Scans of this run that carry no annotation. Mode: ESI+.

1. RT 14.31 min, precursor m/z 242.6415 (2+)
strong (>30%): 58.0658 84.0815 88.0400 185.1283 214.6039 242.6422
medium (5-30%): 134.0448 153.6128 351.2401 369.2474

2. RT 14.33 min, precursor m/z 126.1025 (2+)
strong (>30%): 109.0764
medium (5-30%): 68.0502 97.0761 126.1028

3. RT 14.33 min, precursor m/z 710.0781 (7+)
strong (>30%): 710.0737
medium (5-30%): 70.0658 84.0450 84.0814 129.1026
weak (<5%): 60.0451 106.0503 133.8393 700.1381 707.6384

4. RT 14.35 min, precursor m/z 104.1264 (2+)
strong (>30%): 60.0815
medium (5-30%): 58.0659

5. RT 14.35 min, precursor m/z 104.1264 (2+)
strong (>30%): 60.0815
medium (5-30%): 58.0659

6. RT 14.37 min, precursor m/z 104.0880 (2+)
strong (>30%): 60.0815
medium (5-30%): 58.0659

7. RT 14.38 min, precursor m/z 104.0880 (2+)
strong (>30%): 60.0815
medium (5-30%): 58.0659

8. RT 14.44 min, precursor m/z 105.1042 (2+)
strong (>30%): 60.0815 61.0848
medium (5-30%): 58.0658 59.0692

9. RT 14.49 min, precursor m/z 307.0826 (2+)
strong (>30%): 84.0450 130.0500 355.0739
medium (5-30%): 76.0400 177.0329 213.3266 231.0432 243.0433 275.5669 307.0844

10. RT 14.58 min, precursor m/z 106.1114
strong (>30%): 60.0815 106.1125
medium (5-30%): 61.0849 62.0881
weak (<5%): 58.0659 59.0691 61.0784 62.0818 62.0914

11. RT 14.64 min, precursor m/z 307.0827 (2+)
strong (>30%): 84.0450 130.0501 213.3112 355.0745
medium (5-30%): 76.0223 76.0400 85.0402 177.0330 231.0428 275.5664

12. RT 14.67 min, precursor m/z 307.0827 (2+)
strong (>30%): 84.0450 130.0499 213.3167
medium (5-30%): 76.0222 76.0400 177.0330 231.0430 243.0444 307.0834 355.0732

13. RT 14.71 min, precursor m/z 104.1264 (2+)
strong (>30%): 60.0815
medium (5-30%): 58.0659

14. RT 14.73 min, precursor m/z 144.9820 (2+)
strong (>30%): 62.9298 121.9664
medium (5-30%): 103.9560 144.9824

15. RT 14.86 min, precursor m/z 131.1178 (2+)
strong (>30%): 72.0814 114.0916
medium (5-30%): 72.0451 76.8561 131.1179
weak (<5%): 56.4276 87.1553 103.9105 114.9420 115.4068

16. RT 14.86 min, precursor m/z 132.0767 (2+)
strong (>30%): 90.0556 132.0769
medium (5-30%): 115.0948
weak (<5%): 58.1896 62.4459 85.2654 86.0966 88.3584 123.2493

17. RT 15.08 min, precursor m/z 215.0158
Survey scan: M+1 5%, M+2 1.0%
strong (>30%): 215.0162
weak (<5%): 72.0721 127.8679 157.0740 201.1510

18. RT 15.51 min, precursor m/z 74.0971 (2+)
strong (>30%): 74.0971
weak (<5%): 57.0706

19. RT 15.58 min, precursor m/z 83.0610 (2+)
strong (>30%): 69.6285 83.0609 95.1990 98.4246

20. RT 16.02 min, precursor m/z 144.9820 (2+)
strong (>30%): 62.9298 121.9664

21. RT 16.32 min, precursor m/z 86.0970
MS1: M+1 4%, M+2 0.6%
strong (>30%): 86.0970
medium (5-30%): 69.0706
weak (<5%): 69.0342

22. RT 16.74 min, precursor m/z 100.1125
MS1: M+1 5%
strong (>30%): 55.0550 83.0861
medium (5-30%): 100.1126

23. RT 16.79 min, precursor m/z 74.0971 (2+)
strong (>30%): 74.0971
weak (<5%): 69.8120

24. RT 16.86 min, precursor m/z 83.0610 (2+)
strong (>30%): 55.0551 83.0609
medium (5-30%): 51.2896 51.5129 56.6785

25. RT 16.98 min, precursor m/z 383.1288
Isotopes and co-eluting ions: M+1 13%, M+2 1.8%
strong (>30%): 62.0608 322.0769
medium (5-30%): 84.0451 213.0685 213.0950 258.0608 286.0559 304.0664
weak (<5%): 212.0551 276.0718

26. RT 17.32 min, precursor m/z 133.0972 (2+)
strong (>30%): 70.0659
medium (5-30%): 116.0708

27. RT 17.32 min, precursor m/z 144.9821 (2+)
strong (>30%): 62.9298 121.9664
medium (5-30%): 144.9817
weak (<5%): 71.2872 127.5812

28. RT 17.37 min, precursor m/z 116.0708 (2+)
strong (>30%): 70.0658
medium (5-30%): 116.0712

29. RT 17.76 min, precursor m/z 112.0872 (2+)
strong (>30%): 95.0609
medium (5-30%): 68.0503 83.0609 112.0874

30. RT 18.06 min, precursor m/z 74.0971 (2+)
strong (>30%): 74.0971
weak (<5%): 58.6636 59.2924 88.3564 93.0656

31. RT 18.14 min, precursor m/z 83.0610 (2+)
strong (>30%): 55.0549 83.0609
medium (5-30%): 65.0293

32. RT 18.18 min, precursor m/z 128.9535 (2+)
strong (>30%): 128.9537
medium (5-30%): 62.9826 100.5312 144.0595 149.0719

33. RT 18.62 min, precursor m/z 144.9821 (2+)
strong (>30%): 62.9298 121.9664
medium (5-30%): 144.9823
weak (<5%): 115.4052

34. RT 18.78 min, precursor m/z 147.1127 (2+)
strong (>30%): 84.0814 130.0866
medium (5-30%): 56.0502
weak (<5%): 62.6574 78.6047

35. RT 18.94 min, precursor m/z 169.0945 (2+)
strong (>30%): 169.0949
medium (5-30%): 69.7214 112.8321 133.8481 152.0690 152.4732

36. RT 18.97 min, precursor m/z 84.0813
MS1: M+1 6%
strong (>30%): 84.0814
medium (5-30%): 56.0502
weak (<5%): 55.0550 67.0550

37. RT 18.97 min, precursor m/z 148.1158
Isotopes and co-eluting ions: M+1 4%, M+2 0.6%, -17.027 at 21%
strong (>30%): 84.0814 85.0847 131.0897
medium (5-30%): 148.1171

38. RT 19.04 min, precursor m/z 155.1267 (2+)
strong (>30%): 90.0952 137.1035
medium (5-30%): 155.1272
weak (<5%): 60.0574

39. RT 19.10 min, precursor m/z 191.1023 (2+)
strong (>30%): 84.0814 130.0864
medium (5-30%): 56.0502 147.1126 191.1011 212.6555

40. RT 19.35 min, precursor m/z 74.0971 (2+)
strong (>30%): 74.0971
weak (<5%): 50.2119 57.0706 60.7509

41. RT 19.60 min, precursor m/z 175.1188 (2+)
strong (>30%): 60.0564 70.0658 116.0710 175.1189
medium (5-30%): 130.0977 158.0925

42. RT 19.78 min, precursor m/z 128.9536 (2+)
strong (>30%): 128.9537
medium (5-30%): 62.9826 78.2662 80.1070 103.6768
weak (<5%): 50.0156 88.4958

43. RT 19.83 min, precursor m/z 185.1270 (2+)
strong (>30%): 64.0508 75.0763 185.1273
medium (5-30%): 77.0919 122.0845 138.1052 167.1030

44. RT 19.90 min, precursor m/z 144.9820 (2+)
strong (>30%): 62.9298 121.9664
medium (5-30%): 144.9819
weak (<5%): 103.9553 115.4030

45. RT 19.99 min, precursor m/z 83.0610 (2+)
strong (>30%): 78.2954 83.0610 95.3784 95.7477 100.5284

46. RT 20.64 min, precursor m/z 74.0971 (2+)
strong (>30%): 74.0971
weak (<5%): 52.1309 56.0502 65.9584 76.0874 88.3541

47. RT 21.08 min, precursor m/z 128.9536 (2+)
strong (>30%): 128.9535
medium (5-30%): 62.9824 115.4022
weak (<5%): 51.5928 53.9122 56.5476 62.1567

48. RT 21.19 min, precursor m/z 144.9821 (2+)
strong (>30%): 62.9298 121.9664
medium (5-30%): 144.9818
weak (<5%): 89.5938

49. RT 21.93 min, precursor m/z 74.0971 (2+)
strong (>30%): 74.0971
weak (<5%): 51.7329 56.1831 56.8010 61.3573 69.7857

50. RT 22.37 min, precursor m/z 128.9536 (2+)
strong (>30%): 62.9825 128.9536
weak (<5%): 50.0071 50.7328 66.4884 74.8170 108.5099 116.7280 140.6652

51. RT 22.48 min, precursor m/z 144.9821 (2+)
strong (>30%): 62.9298 121.9664
medium (5-30%): 144.9822
weak (<5%): 69.8118 88.3550 90.4531 104.2941 123.0859 133.8438 153.2583

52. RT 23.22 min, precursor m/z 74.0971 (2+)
strong (>30%): 74.0971
weak (<5%): 50.0870 51.3329 56.0500 57.0708 62.5266 71.2164 71.4337 77.6435

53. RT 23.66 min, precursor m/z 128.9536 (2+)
strong (>30%): 128.9537
medium (5-30%): 62.9825
weak (<5%): 56.0163 61.9748 98.4702 134.6714 141.5788

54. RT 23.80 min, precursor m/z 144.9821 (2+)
strong (>30%): 62.9298 121.9664
medium (5-30%): 144.9813
weak (<5%): 62.6781

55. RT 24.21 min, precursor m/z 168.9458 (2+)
strong (>30%): 128.9536
medium (5-30%): 62.9824

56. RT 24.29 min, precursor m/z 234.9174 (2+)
strong (>30%): 128.9536
medium (5-30%): 62.9824

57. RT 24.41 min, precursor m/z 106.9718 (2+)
strong (>30%): 62.9824 71.6446 76.0230 78.2653 100.5271

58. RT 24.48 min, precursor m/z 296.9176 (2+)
strong (>30%): 128.9537 234.9178
medium (5-30%): 62.9824 213.9004 252.9279
weak (<5%): 234.8921

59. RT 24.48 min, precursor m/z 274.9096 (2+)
strong (>30%): 128.9536
medium (5-30%): 234.9179 274.9100
weak (<5%): 62.9825

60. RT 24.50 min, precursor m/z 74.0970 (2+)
strong (>30%): 74.0971
weak (<5%): 57.0454 63.7878 69.6351 69.7028 71.4201

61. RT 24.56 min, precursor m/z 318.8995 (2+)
strong (>30%): 128.9537 274.9101
medium (5-30%): 212.3324 212.3589 234.9184
weak (<5%): 62.9825

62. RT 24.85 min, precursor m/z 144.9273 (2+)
strong (>30%): 62.9297 121.9664 144.9275
medium (5-30%): 139.5146
weak (<5%): 62.6583 100.5275

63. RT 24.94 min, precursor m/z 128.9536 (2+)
strong (>30%): 62.9825 128.9538
weak (<5%): 55.8192 56.5474 57.7681 76.8086 87.9473 99.4475 117.9683 133.8351

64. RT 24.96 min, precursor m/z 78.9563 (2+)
strong (>30%): 78.9565
medium (5-30%): 51.2363 52.1743 56.2884 64.1195 73.0082

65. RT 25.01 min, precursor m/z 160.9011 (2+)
strong (>30%): 160.9014
weak (<5%): 59.4372 80.3864 137.9448 175.7719

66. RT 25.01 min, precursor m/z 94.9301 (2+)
strong (>30%): 94.9300
medium (5-30%): 50.0481 50.9012 57.2545 72.2675 72.8479 99.7164 104.4770

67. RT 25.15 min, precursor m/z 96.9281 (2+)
strong (>30%): 96.9282
medium (5-30%): 63.0639 64.0708 70.8684 74.3333 93.8255 104.8103 105.9681

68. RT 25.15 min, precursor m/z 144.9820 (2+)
strong (>30%): 62.9297 121.9663
medium (5-30%): 56.3027 57.5499 72.2259 88.3544 100.5279
weak (<5%): 50.9477 56.3060 69.8110

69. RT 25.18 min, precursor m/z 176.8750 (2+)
strong (>30%): 176.8752

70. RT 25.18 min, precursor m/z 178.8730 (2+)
strong (>30%): 178.8734
weak (<5%): 57.0505 57.3881 61.3669 109.7724 153.7658 162.6996 186.9358 187.0726 188.9533

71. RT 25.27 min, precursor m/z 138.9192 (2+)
strong (>30%): 63.3912 77.2969 91.9544 94.9299 95.5981 101.4380 142.2749 145.3233

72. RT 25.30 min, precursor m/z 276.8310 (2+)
strong (>30%): 176.8753
medium (5-30%): 214.4454

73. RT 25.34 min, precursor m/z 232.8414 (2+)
strong (>30%): 176.8753
medium (5-30%): 212.8471

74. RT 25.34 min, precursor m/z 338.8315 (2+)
strong (>30%): 176.8753 212.8477
medium (5-30%): 94.9305 186.9315 232.8423 291.7137
weak (<5%): 161.6347 270.9865 327.6830 345.6711

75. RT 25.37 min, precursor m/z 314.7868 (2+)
strong (>30%): 176.8752

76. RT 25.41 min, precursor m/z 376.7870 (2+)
strong (>30%): 176.8752 212.3832 314.7870

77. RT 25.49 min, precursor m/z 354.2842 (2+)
strong (>30%): 103.0758
medium (5-30%): 59.0499 87.0447 175.1329 212.6337 212.6596 354.2849

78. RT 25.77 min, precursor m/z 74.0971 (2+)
strong (>30%): 74.0971
weak (<5%): 78.2663

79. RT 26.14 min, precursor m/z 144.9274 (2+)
strong (>30%): 62.9298 121.9664
medium (5-30%): 54.4921 144.9272 152.5928
weak (<5%): 63.1732 76.1112 105.1074 107.4415 129.4342

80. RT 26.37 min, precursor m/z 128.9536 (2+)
strong (>30%): 128.9536
medium (5-30%): 50.5035 62.9824 115.3481 133.8445 133.9009
weak (<5%): 58.8081 99.8096 119.7304

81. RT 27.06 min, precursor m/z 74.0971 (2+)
strong (>30%): 74.0971
weak (<5%): 55.3556 56.9431 57.0708

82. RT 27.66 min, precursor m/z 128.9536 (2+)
strong (>30%): 62.9825 128.9537
medium (5-30%): 79.3265
weak (<5%): 62.6587 70.6795 78.2664 83.0605 115.8149

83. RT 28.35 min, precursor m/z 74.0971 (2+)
strong (>30%): 74.0971
weak (<5%): 57.0707

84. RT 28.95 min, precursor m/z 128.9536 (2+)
strong (>30%): 128.9538
medium (5-30%): 62.9825
weak (<5%): 72.8006 82.2166 115.3983 136.1576 144.3481

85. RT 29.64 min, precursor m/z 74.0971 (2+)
strong (>30%): 74.0971
weak (<5%): 77.3901 90.2529

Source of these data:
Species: Mus musculus
Mass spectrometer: Thermo Q Exactive HF hybrid Orbitrap
Preparation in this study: Retinas (six pooled per replicate) bead-homogenized, extracted with 80% methanol, dried, reconstituted in water; HILIC (SeQuant ZIC-pHILIC) LC-MS/MS on Q Exactive HF Orbitrap.
Run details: health: normal control; extract: 80% methanol; treatment: vehicle (PBS); material: Retina; time: postnatal day 10; method: HILIC; SeQuant ZIC-pHILIC (150 x 2.1mm, 5um); strain: C57BL/6J
Title: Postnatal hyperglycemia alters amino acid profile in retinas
